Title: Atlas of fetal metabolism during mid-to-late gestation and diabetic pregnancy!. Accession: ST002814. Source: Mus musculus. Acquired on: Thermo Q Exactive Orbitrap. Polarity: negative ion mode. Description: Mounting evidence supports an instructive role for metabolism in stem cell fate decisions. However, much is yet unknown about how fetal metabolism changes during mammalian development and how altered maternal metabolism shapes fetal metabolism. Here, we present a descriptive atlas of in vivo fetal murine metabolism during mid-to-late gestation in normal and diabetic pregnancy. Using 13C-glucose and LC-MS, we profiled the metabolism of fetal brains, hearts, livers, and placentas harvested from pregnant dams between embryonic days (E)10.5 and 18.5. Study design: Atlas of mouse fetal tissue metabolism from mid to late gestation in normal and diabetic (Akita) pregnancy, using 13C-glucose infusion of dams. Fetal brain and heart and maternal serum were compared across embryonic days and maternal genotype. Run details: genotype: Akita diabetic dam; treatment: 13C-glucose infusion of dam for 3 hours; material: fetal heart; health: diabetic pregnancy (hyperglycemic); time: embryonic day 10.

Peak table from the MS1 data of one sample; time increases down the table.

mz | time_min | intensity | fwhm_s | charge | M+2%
96.978 | 8.20 | 8.4e4 | 22 | - | -
189.040 | 8.20 | 7.8e4 | 63 | - | -
169.030 | 8.20 | 6.6e4 | 28 | - | -
244.072 | 8.20 | 6.5e4 | 12 | - | -
280.020 | 8.20 | 5.0e4 | 22 | - | -
245.056 | 8.20 | 4.3e4 | 15 | - | -
624.170 | 8.20 | 4.1e4 | 12 | - | -
244.014 | 8.20 | 3.6e4 | 19 | - | -
202.003 | 8.20 | 3.5e4 | 22 | - | -
154.026 | 8.20 | 3.4e4 | 35 | - | -
407.089 | 8.20 | 3.2e4 | 22 | - | -
266.041 | 8.20 | 3.2e4 | 28 | - | -
158.081 | 8.20 | 2.3e4 | 48 | - | -
334.125 | 8.25 | 2.1e5 | 19 | - | -
297.083 | 8.25 | 1.2e5 | 25 | - | -
351.094 | 8.25 | 1.2e5 | 25 | - | -
173.979 | 8.25 | 1.2e5 | 16 | - | -
131.989 | 8.25 | 1.2e5 | 22 | - | -
175.037 | 8.25 | 9.0e4 | 19 | - | -
182.898 | 8.25 | 8.5e4 | 69 | - | -
131.082 | 8.25 | 8.4e4 | 19 | - | -
357.134 | 8.25 | 8.1e4 | 25 | 1 | -
174.046 | 8.25 | 7.7e4 | 19 | - | -
132.023 | 8.25 | 7.0e4 | 16 | - | -
283.105 | 8.25 | 6.9e4 | 19 | - | -
174.072 | 8.25 | 6.6e4 | 16 | - | -
462.149 | 8.25 | 5.6e4 | 13 | - | -
99.007 | 8.25 | 5.6e4 | 16 | - | -
244.023 | 8.25 | 5.1e4 | 16 | - | -
382.100 | 8.25 | 4.6e4 | 19 | - | -
213.016 | 8.25 | 4.5e4 | 22 | - | -
343.091 | 8.25 | 4.3e4 | 13 | - | -
427.088 | 8.25 | 3.8e4 | 19 | - | -
184.001 | 8.25 | 3.5e4 | 25 | - | -
272.054 | 8.25 | 3.3e4 | 13 | - | -
468.129 | 8.25 | 3.3e4 | 22 | - | -
220.147 | 8.25 | 2.9e4 | 231 | - | -
315.096 | 8.30 | 2.9e5 | 16 | 1 | 18
114.018 | 8.30 | 2.8e5 | 19 | 1 | -
301.065 | 8.30 | 2.1e5 | 16 | - | -
132.012 | 8.30 | 1.9e5 | 22 | - | -
132.034 | 8.30 | 1.4e5 | 10 | - | -
302.069 | 8.30 | 1.1e5 | 16 | - | -
132.071 | 8.30 | 9.0e4 | 16 | - | -
132.009 | 8.30 | 8.8e4 | 16 | - | -
303.072 | 8.30 | 8.3e4 | 16 | - | -
133.026 | 8.30 | 7.4e4 | 22 | - | -
132.050 | 8.30 | 6.5e4 | 22 | - | -
236.077 | 8.30 | 5.9e4 | 34 | - | -
343.127 | 8.30 | 5.9e4 | 16 | - | -
182.930 | 8.30 | 5.1e4 | 91 | - | -
180.951 | 8.30 | 4.6e4 | 31 | - | -
159.029 | 8.36 | 3.0e5 | 28 | - | -
174.100 | 8.36 | 1.2e5 | 25 | - | -
182.991 | 8.36 | 1.1e5 | 63 | - | -
182.934 | 8.36 | 9.3e4 | 25 | - | -
247.039 | 8.36 | 6.5e4 | 19 | - | -
142.050 | 8.36 | 6.3e4 | 41 | - | -
329.060 | 8.36 | 5.1e4 | 13 | - | -
321.088 | 8.36 | 4.8e4 | 19 | - | -
182.940 | 8.36 | 4.8e4 | 32 | - | -
174.051 | 8.36 | 4.4e4 | 19 | - | -
265.068 | 8.36 | 4.1e4 | 13 | - | -
235.046 | 8.36 | 4.1e4 | 44 | - | -
193.013 | 8.36 | 3.8e4 | 45 | - | -
182.042 | 8.36 | 3.8e4 | 19 | - | -
137.023 | 8.36 | 3.2e4 | 29 | - | -
94.990 | 8.36 | 2.8e4 | 82 | - | -
152.034 | 8.36 | 2.5e4 | 41 | - | -
213.078 | 8.36 | 2.3e4 | 204 | - | -
105.055 | 8.36 | 1.7e4 | 36 | - | -
287.050 | 8.41 | 3.3e5 | 13 | - | -
300.049 | 8.41 | 2.2e5 | 22 | 1 | -
366.068 | 8.41 | 1.4e5 | 19 | - | -
289.057 | 8.41 | 9.8e4 | 13 | - | -
191.047 | 8.41 | 7.6e4 | 22 | - | -
384.078 | 8.41 | 7.3e4 | 13 | - | -
305.996 | 8.41 | 7.1e4 | 13 | - | -
343.118 | 8.41 | 7.0e4 | 16 | - | -
337.078 | 8.41 | 5.3e4 | 19 | - | -
474.146 | 8.41 | 4.6e4 | 16 | - | -
374.086 | 8.41 | 4.4e4 | 19 | - | -
206.009 | 8.41 | 4.3e4 | 29 | - | -
218.030 | 8.41 | 4.1e4 | 56 | - | -
214.012 | 8.41 | 3.4e4 | 13 | - | -
308.099 | 8.46 | 3.2e5 | 19 | - | -
154.011 | 8.46 | 2.2e5 | 19 | - | -
309.102 | 8.46 | 1.4e5 | 19 | - | -
310.105 | 8.46 | 1.2e5 | 19 | - | -
558.064 | 8.46 | 1.1e5 | 16 | - | -
304.044 | 8.46 | 1.0e5 | 13 | - | -
191.010 | 8.46 | 8.4e4 | 19 | - | -
184.036 | 8.46 | 8.2e4 | 16 | - | -
314.119 | 8.46 | 7.9e4 | 19 | - | -
311.109 | 8.46 | 7.1e4 | 16 | - | -
243.098 | 8.46 | 6.6e4 | 22 | - | -
155.015 | 8.46 | 5.6e4 | 16 | - | -
346.039 | 8.46 | 5.1e4 | 13 | - | -
364.050 | 8.46 | 4.9e4 | 13 | - | -
149.033 | 8.46 | 4.8e4 | 39 | - | -
132.007 | 8.46 | 4.6e4 | 19 | - | -
162.040 | 8.46 | 4.5e4 | 44 | - | -
187.987 | 8.46 | 3.8e4 | 16 | - | -
156.018 | 8.46 | 3.3e4 | 13 | - | -
312.112 | 8.46 | 3.1e4 | 16 | - | -
202.035 | 8.46 | 2.8e4 | 16 | - | -
211.001 | 8.46 | 2.0e4 | 13 | - | -
174.016 | 8.51 | 1.9e5 | 19 | - | -
390.981 | 8.51 | 1.7e5 | 32 | - | -
99.008 | 8.51 | 1.5e5 | 16 | - | -
487.100 | 8.51 | 1.5e5 | 19 | 1 | -
224.023 | 8.51 | 1.4e5 | 19 | 1 | -
364.985 | 8.51 | 1.2e5 | 19 | - | -
382.996 | 8.51 | 9.9e4 | 35 | - | -
337.041 | 8.51 | 9.2e4 | 19 | - | -
190.990 | 8.51 | 8.3e4 | 19 | - | -
83.013 | 8.51 | 7.5e4 | 32 | - | -
191.028 | 8.51 | 7.3e4 | 29 | - | -
304.061 | 8.51 | 7.0e4 | 19 | - | -
158.951 | 8.51 | 6.9e4 | 16 | - | -
190.014 | 8.51 | 6.7e4 | 19 | - | -
184.967 | 8.51 | 6.5e4 | 66 | - | -
294.993 | 8.51 | 6.3e4 | 32 | - | -
147.076 | 8.51 | 5.3e4 | 54 | - | -
208.046 | 8.51 | 5.0e4 | 36 | - | -
191.026 | 8.51 | 4.5e4 | 32 | - | -
209.009 | 8.51 | 4.4e4 | 39 | - | -
129.002 | 8.51 | 3.9e4 | 22 | - | -
442.962 | 8.51 | 3.6e4 | 13 | - | -
185.028 | 8.51 | 3.4e4 | 64 | - | -
129.034 | 8.51 | 3.4e4 | 19 | - | -
192.988 | 8.51 | 3.3e4 | 13 | - | -
198.954 | 8.51 | 3.3e4 | 32 | - | -
248.984 | 8.51 | 3.0e4 | 13 | - | -
190.983 | 8.51 | 2.9e4 | 25 | - | -
129.013 | 8.51 | 2.8e4 | 29 | - | -
209.040 | 8.51 | 2.8e4 | 19 | - | -
227.033 | 8.51 | 2.7e4 | 16 | - | -
191.031 | 8.51 | 2.6e4 | 19 | - | -
94.969 | 8.51 | 2.3e4 | 19 | - | -
371.974 | 8.51 | 2.3e4 | 26 | - | -
95.004 | 8.51 | 2.0e4 | 32 | - | -
147.005 | 8.51 | 1.9e4 | 19 | - | -
91.030 | 8.51 | 1.7e4 | 33 | - | -
274.105 | 8.57 | 3.6e5 | 19 | 1 | -
165.040 | 8.57 | 2.7e5 | 39 | - | -
291.012 | 8.57 | 2.6e5 | 16 | - | -
363.034 | 8.57 | 2.4e5 | 19 | 1 | -
429.058 | 8.57 | 2.4e5 | 19 | - | -
273.002 | 8.57 | 2.3e5 | 19 | - | -
85.028 | 8.57 | 2.2e5 | 36 | - | -
381.044 | 8.57 | 2.0e5 | 19 | - | -
372.971 | 8.57 | 1.1e5 | 32 | - | -
280.104 | 8.57 | 1.1e5 | 19 | - | -
355.052 | 8.57 | 8.1e4 | 29 | - | -
243.087 | 8.57 | 8.1e4 | 19 | - | -
260.024 | 8.57 | 7.4e4 | 22 | - | -
313.004 | 8.57 | 7.3e4 | 35 | - | -
152.980 | 8.57 | 6.9e4 | 22 | - | -
213.001 | 8.57 | 5.0e4 | 16 | - | -
314.958 | 8.57 | 5.0e4 | 16 | - | -
94.992 | 8.57 | 4.5e4 | 42 | - | -
389.985 | 8.57 | 4.2e4 | 29 | - | -
391.033 | 8.57 | 3.9e4 | 16 | - | -
293.013 | 8.57 | 3.4e4 | 23 | - | -
468.959 | 8.57 | 3.2e4 | 23 | - | -
366.043 | 8.57 | 3.2e4 | 13 | - | -
217.016 | 8.57 | 2.9e4 | 23 | - | -
100.021 | 8.57 | 1.9e4 | 29 | - | -
122.024 | 8.62 | 1.8e5 | 42 | - | -
427.053 | 8.62 | 1.7e5 | 19 | - | -
409.043 | 8.62 | 1.4e5 | 19 | - | -
182.955 | 8.62 | 1.2e5 | 89 | - | -
191.010 | 8.62 | 8.1e4 | 26 | - | -
191.090 | 8.62 | 7.0e4 | 29 | - | -
191.012 | 8.62 | 6.1e4 | 16 | - | -
203.067 | 8.62 | 5.9e4 | 26 | - | -
424.037 | 8.62 | 5.7e4 | 13 | - | -
292.010 | 8.62 | 4.5e4 | 13 | - | -
426.057 | 8.62 | 4.3e4 | 16 | - | -
337.055 | 8.62 | 4.2e4 | 16 | - | -
182.947 | 8.62 | 3.8e4 | 20 | - | -
147.024 | 8.62 | 3.8e4 | 20 | - | -
408.047 | 8.62 | 3.6e4 | 16 | - | -
182.982 | 8.62 | 3.0e4 | 32 | - | -
209.022 | 8.62 | 2.8e4 | 23 | - | -
191.002 | 8.62 | 2.4e4 | 16 | - | -
345.010 | 8.62 | 2.0e4 | 13 | - | -
147.053 | 8.62 | 1.9e4 | 26 | - | -
256.023 | 8.62 | 1.5e4 | 13 | - | -
632.100 | 8.68 | 1.7e5 | 13 | - | -
120.980 | 8.68 | 1.4e5 | 16 | - | -
515.055 | 8.68 | 9.6e4 | 16 | - | -
839.093 | 8.68 | 7.5e4 | 16 | - | -
533.066 | 8.68 | 7.1e4 | 16 | - | -
326.039 | 8.68 | 7.1e4 | 20 | - | -
534.065 | 8.68 | 6.6e4 | 13 | - | -
115.049 | 8.68 | 4.8e4 | 26 | - | -
393.095 | 8.68 | 4.8e4 | 20 | - | -
147.023 | 8.68 | 4.6e4 | 45 | - | -
305.042 | 8.68 | 4.3e4 | 13 | - | -
659.040 | 8.68 | 3.7e4 | 13 | - | -
184.954 | 8.68 | 3.6e4 | 26 | - | -
442.048 | 8.68 | 3.5e4 | 13 | - | -
181.044 | 8.68 | 3.5e4 | 13 | - | -
367.052 | 8.68 | 3.4e4 | 16 | - | -
146.982 | 8.68 | 3.3e4 | 32 | - | -
391.981 | 8.68 | 3.1e4 | 23 | - | -
327.042 | 8.68 | 3.1e4 | 13 | - | -
247.975 | 8.68 | 2.3e4 | 13 | - | -
210.060 | 8.68 | 2.2e4 | 13 | - | -
110.024 | 8.68 | 1.9e4 | 42 | - | -
166.065 | 8.68 | 1.9e4 | 36 | - | -
141.018 | 8.68 | 1.9e4 | 26 | - | -
148.032 | 8.73 | 3.5e5 | 39 | - | -
364.028 | 8.73 | 2.7e5 | 16 | - | -
178.034 | 8.73 | 2.6e5 | 20 | - | -
611.091 | 8.73 | 2.4e5 | 20 | - | -
112.039 | 8.73 | 2.1e5 | 29 | 1 | -
382.038 | 8.73 | 2.0e5 | 16 | - | -
817.111 | 8.73 | 1.6e5 | 16 | 1 | -
258.038 | 8.73 | 1.4e5 | 20 | - | -
190.017 | 8.73 | 1.4e5 | 29 | - | -
637.058 | 8.73 | 1.4e5 | 16 | - | -
443.046 | 8.73 | 1.4e5 | 16 | - | -
303.537 | 8.73 | 1.3e5 | 16 | 1 | -
130.061 | 8.73 | 8.4e4 | 16 | - | -
305.544 | 8.73 | 8.4e4 | 13 | - | -
304.038 | 8.73 | 8.2e4 | 16 | 2 | -
288.006 | 8.73 | 7.2e4 | 23 | - | -
421.116 | 8.73 | 6.3e4 | 20 | - | -
616.150 | 8.73 | 5.9e4 | 16 | - | -
429.033 | 8.73 | 5.6e4 | 23 | - | -
385.063 | 8.73 | 4.7e4 | 23 | - | -
397.039 | 8.73 | 4.5e4 | 13 | - | -
217.035 | 8.73 | 3.6e4 | 39 | - | -
466.001 | 8.73 | 3.6e4 | 20 | - | -
378.109 | 8.73 | 3.5e4 | 13 | - | -
272.003 | 8.73 | 3.2e4 | 20 | - | -
206.020 | 8.73 | 2.3e4 | 48 | - | -
180.041 | 8.73 | 2.2e4 | 13 | - | -
312.008 | 8.73 | 2.1e4 | 26 | - | -
243.027 | 8.78 | 3.2e5 | 20 | - | -
316.034 | 8.78 | 3.1e5 | 32 | - | -
163.024 | 8.78 | 2.9e5 | 23 | - | -
613.140 | 8.78 | 2.5e5 | 20 | 1 | 17
172.000 | 8.78 | 2.4e5 | 20 | - | -
628.057 | 8.78 | 1.1e5 | 23 | 1 | -
149.036 | 8.78 | 1.0e5 | 20 | - | -
239.016 | 8.78 | 9.9e4 | 23 | - | -
171.040 | 8.78 | 7.9e4 | 20 | - | -
73.028 | 8.78 | 7.4e4 | 45 | - | -
260.994 | 8.78 | 7.3e4 | 16 | - | -
246.968 | 8.78 | 6.1e4 | 16 | - | -
273.038 | 8.78 | 5.7e4 | 39 | - | -
112.050 | 8.78 | 5.3e4 | 92 | - | -
229.083 | 8.78 | 5.1e4 | 20 | - | -
448.004 | 8.78 | 4.9e4 | 23 | - | -
265.986 | 8.78 | 4.5e4 | 20 | - | -
448.113 | 8.78 | 4.0e4 | 26 | - | -
189.051 | 8.78 | 3.7e4 | 16 | - | -
247.984 | 8.78 | 3.2e4 | 20 | - | -
248.041 | 8.78 | 2.8e4 | 23 | - | -
231.998 | 8.78 | 2.7e4 | 16 | - | -
193.027 | 8.78 | 2.2e4 | 16 | - | -
324.945 | 8.78 | 2.0e4 | 13 | - | -
300.020 | 8.78 | 1.8e4 | 23 | - | -
79.956 | 8.78 | 1.7e4 | 23 | - | -
253.050 | 8.84 | 5.0e4 | 26 | - | -
105.018 | 8.84 | 4.0e4 | 113 | - | -
421.040 | 8.84 | 3.9e4 | 23 | - | -
122.966 | 8.84 | 3.5e4 | 29 | - | -
254.034 | 8.84 | 3.1e4 | 20 | - | -
156.942 | 8.84 | 2.6e4 | 29 | - | -
439.049 | 8.84 | 2.5e4 | 20 | - | -
251.004 | 8.84 | 1.9e4 | 13 | - | -
164.009 | 8.84 | 1.8e4 | 36 | - | -
351.048 | 8.90 | 2.2e5 | 13 | - | -
177.040 | 8.90 | 2.2e5 | 20 | - | -
233.078 | 8.90 | 9.4e4 | 16 | - | -
157.013 | 8.90 | 8.6e4 | 23 | - | -
294.083 | 8.90 | 6.7e4 | 16 | - | -
140.054 | 8.90 | 5.2e4 | 19 | - | -
195.029 | 8.90 | 4.2e4 | 33 | - | -
204.051 | 8.90 | 2.8e4 | 20 | - | -
134.960 | 8.90 | 2.3e4 | 73 | - | -
74.993 | 8.90 | 2.2e4 | 70 | - | -
117.040 | 8.90 | 1.9e4 | 16 | - | -
102.027 | 8.95 | 2.7e5 | 16 | - | -
161.993 | 8.95 | 2.6e5 | 16 | - | -
398.130 | 8.95 | 2.5e5 | 20 | 1 | -
347.040 | 8.95 | 2.3e5 | 16 | 1 | -
120.019 | 8.95 | 1.5e5 | 23 | - | -
167.009 | 8.95 | 1.4e5 | 26 | - | -
239.034 | 8.95 | 1.3e5 | 20 | - | -
160.024 | 8.95 | 1.0e5 | 16 | - | -
208.024 | 8.95 | 9.1e4 | 20 | - | -
103.030 | 8.95 | 9.1e4 | 19 | - | -
123.019 | 8.95 | 8.7e4 | 20 | - | -
260.089 | 8.95 | 8.5e4 | 16 | - | -
219.978 | 8.95 | 8.3e4 | 23 | - | -
340.997 | 8.95 | 8.1e4 | 10 | - | -
167.996 | 8.95 | 6.2e4 | 13 | - | -
184.967 | 8.95 | 5.9e4 | 13 | - | -
172.024 | 8.95 | 5.2e4 | 55 | - | -
350.050 | 8.95 | 4.6e4 | 13 | - | -
196.024 | 8.95 | 4.2e4 | 61 | - | -
503.161 | 8.95 | 3.7e4 | 26 | - | -
334.078 | 8.95 | 3.5e4 | 13 | - | -
141.008 | 8.95 | 3.4e4 | 13 | - | -
249.015 | 8.95 | 2.5e4 | 39 | - | -
193.035 | 9.00 | 3.3e5 | 23 | - | -
229.012 | 9.00 | 3.3e5 | 22 | 1 | 13
622.069 | 9.00 | 9.1e4 | 16 | - | -
496.107 | 9.00 | 6.2e4 | 13 | - | -
266.088 | 9.00 | 5.6e4 | 22 | - | -
274.141 | 9.00 | 5.4e4 | 16 | - | -
317.038 | 9.00 | 3.9e4 | 33 | - | -
341.039 | 9.00 | 3.5e4 | 13 | - | -
179.997 | 9.00 | 3.4e4 | 16 | - | -
433.942 | 9.06 | 3.3e5 | 13 | - | -
326.989 | 9.06 | 2.4e5 | 13 | - | -
396.001 | 9.06 | 1.7e5 | 13 | - | -
209.020 | 9.06 | 9.0e4 | 19 | - | -
555.865 | 9.06 | 8.9e4 | 13 | - | -
553.902 | 9.06 | 7.0e4 | 10 | - | -
140.028 | 9.06 | 5.6e4 | 16 | - | -
179.009 | 9.06 | 3.6e4 | 33 | - | -
182.009 | 9.11 | 2.8e5 | 39 | - | -
96.955 | 9.11 | 2.1e5 | 10 | - | -
194.996 | 9.11 | 1.9e5 | 23 | - | -
727.873 | 9.11 | 1.5e5 | 13 | - | -
96.963 | 9.11 | 1.1e5 | 30 | - | -
302.064 | 9.11 | 5.0e4 | 20 | - | -
182.929 | 9.11 | 4.3e4 | 46 | - | -
489.993 | 9.11 | 3.5e4 | 20 | - | -
213.015 | 9.11 | 3.2e4 | 33 | - | -
395.129 | 9.11 | 3.1e4 | 23 | - | -
139.006 | 9.11 | 3.1e4 | 81 | - | -
333.059 | 9.16 | 2.6e5 | 19 | - | -
322.045 | 9.16 | 2.1e5 | 20 | - | -
392.905 | 9.16 | 1.9e5 | 23 | - | -
96.955 | 9.16 | 1.7e5 | 30 | - | -
308.058 | 9.16 | 1.7e5 | 84 | - | -
138.019 | 9.16 | 1.7e5 | 29 | - | -
167.001 | 9.16 | 1.6e5 | 20 | - | -
136.022 | 9.16 | 9.7e4 | 20 | - | -
136.948 | 9.16 | 7.5e4 | 20 | - | -
880.785 | 9.16 | 7.3e4 | 13 | - | -
73.231 | 9.16 | 6.8e4 | 20 | - | -
296.008 | 9.16 | 6.4e4 | 53 | - | -
490.881 | 9.16 | 6.3e4 | 23 | - | -
420.021 | 9.16 | 5.5e4 | 13 | - | -
264.987 | 9.16 | 4.3e4 | 13 | - | -
102.063 | 9.16 | 2.7e4 | 470 | - | -
249.150 | 9.16 | 2.6e4 | 92 | - | -
117.055 | 9.16 | 2.2e4 | 154 | - | -
194.937 | 9.22 | 3.4e5 | 23 | - | -
140.916 | 9.22 | 2.3e5 | 20 | - | -
684.831 | 9.22 | 2.0e5 | 17 | - | -
496.863 | 9.22 | 1.9e5 | 23 | - | -
194.953 | 9.22 | 1.9e5 | 20 | - | -
292.976 | 9.22 | 1.7e5 | 30 | - | -
220.883 | 9.22 | 1.6e5 | 20 | - | -
194.876 | 9.22 | 1.5e5 | 30 | - | -
178.939 | 9.22 | 1.5e5 | 20 | - | -
398.886 | 9.22 | 1.4e5 | 23 | - | -
292.937 | 9.22 | 1.4e5 | 23 | - | -
194.958 | 9.22 | 1.4e5 | 17 | - | -
292.870 | 9.22 | 1.3e5 | 23 | - | -
194.965 | 9.22 | 1.2e5 | 17 | - | -
591.977 | 9.22 | 1.2e5 | 27 | - | -
494.000 | 9.22 | 1.2e5 | 23 | - | -
318.861 | 9.22 | 1.1e5 | 23 | - | -
782.808 | 9.22 | 1.1e5 | 13 | - | -
176.962 | 9.22 | 9.5e4 | 20 | - | -
122.906 | 9.22 | 9.2e4 | 20 | - | -
273.002 | 9.22 | 8.9e4 | 17 | - | -
300.850 | 9.22 | 8.8e4 | 17 | - | -
298.046 | 9.22 | 8.7e4 | 27 | - | -
238.894 | 9.22 | 8.4e4 | 20 | - | -
689.953 | 9.22 | 8.0e4 | 20 | - | -
292.946 | 9.22 | 7.2e4 | 20 | - | -
292.795 | 9.22 | 7.0e4 | 27 | - | -
176.943 | 9.22 | 6.9e4 | 23 | - | -
292.891 | 9.22 | 6.0e4 | 20 | - | -
495.866 | 9.22 | 5.9e4 | 23 | - | -
787.931 | 9.22 | 5.7e4 | 20 | - | -
804.789 | 9.22 | 5.6e4 | 23 | - | -
398.827 | 9.22 | 5.3e4 | 20 | - | -
904.730 | 9.22 | 4.8e4 | 17 | - | -
695.202 | 9.22 | 4.0e4 | 17 | - | -
336.871 | 9.22 | 4.0e4 | 17 | - | -
390.926 | 9.22 | 4.0e4 | 17 | - | -
732.722 | 9.22 | 3.8e4 | 20 | - | -
297.153 | 9.22 | 3.4e4 | 493 | - | -
316.869 | 9.22 | 3.2e4 | 17 | - | -
889.296 | 9.22 | 3.1e4 | 13 | - | -
347.097 | 9.22 | 3.0e4 | 17 | - | -
298.857 | 9.22 | 2.6e4 | 20 | - | -
